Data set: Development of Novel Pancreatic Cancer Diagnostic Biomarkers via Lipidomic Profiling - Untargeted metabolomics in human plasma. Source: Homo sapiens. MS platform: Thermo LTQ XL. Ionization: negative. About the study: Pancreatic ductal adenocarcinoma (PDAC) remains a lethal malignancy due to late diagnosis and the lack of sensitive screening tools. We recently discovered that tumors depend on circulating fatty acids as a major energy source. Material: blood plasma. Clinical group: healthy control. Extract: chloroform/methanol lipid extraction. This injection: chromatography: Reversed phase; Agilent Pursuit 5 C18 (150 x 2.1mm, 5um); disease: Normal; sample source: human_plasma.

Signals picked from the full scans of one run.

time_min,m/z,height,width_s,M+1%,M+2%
15.64,159.012,4.0e4,12,-,-
16.00,242.943,1.7e4,43,-,-
16.05,226.965,1.5e4,42,-,-
16.21,159.005,3.3e4,11,-,-
16.21,299.258,1.5e4,5,-,-
16.36,158.978,3.3e4,8,-,-
16.50,299.258,3.2e4,38,-,-
16.78,138.019,2.8e4,44,-,-
16.78,313.274,2.6e4,26,-,-
17.02,139.007,4.3e4,41,-,-
17.03,61.988,2.4e4,14,-,-
17.17,146.966,1.5e5,25,-,-
17.17,121.944,2.7e4,20,-,-
17.19,119.947,7.4e4,43,-,-
17.21,92.928,3.1e4,22,-,-
17.25,94.925,3.4e4,25,-,-
17.25,187.133,3.4e4,13,-,-
17.46,248.960,3.3e5,9,-,-
17.46,238.931,1.6e5,12,-,-
17.46,316.947,1.5e5,8,-,-
17.46,170.944,1.1e5,12,-,-
17.46,104.954,9.4e4,17,-,-
17.46,306.918,8.4e4,11,-,-
17.49,226.965,2.6e5,11,-,-
17.49,294.952,1.2e5,10,-,-
17.49,310.930,1.1e5,12,-,-
17.49,362.939,7.7e4,5,-,-
17.55,158.978,5.3e5,9,-,-
17.55,242.942,2.7e5,15,-,-
17.55,288.935,2.1e5,5,-,-
17.55,272.958,1.1e5,4,-,-
17.55,262.929,8.4e4,2,-,-
17.55,150.946,8.0e4,4,-,-
17.55,160.976,7.9e4,4,-,-
17.55,218.933,6.7e4,4,-,-
17.56,174.956,8.4e5,10,-,-
17.56,148.949,1.8e5,8,-,-
17.56,304.913,1.1e5,6,-,-
17.56,278.907,1.1e5,4,-,-
17.57,216.936,1.3e5,12,-,-
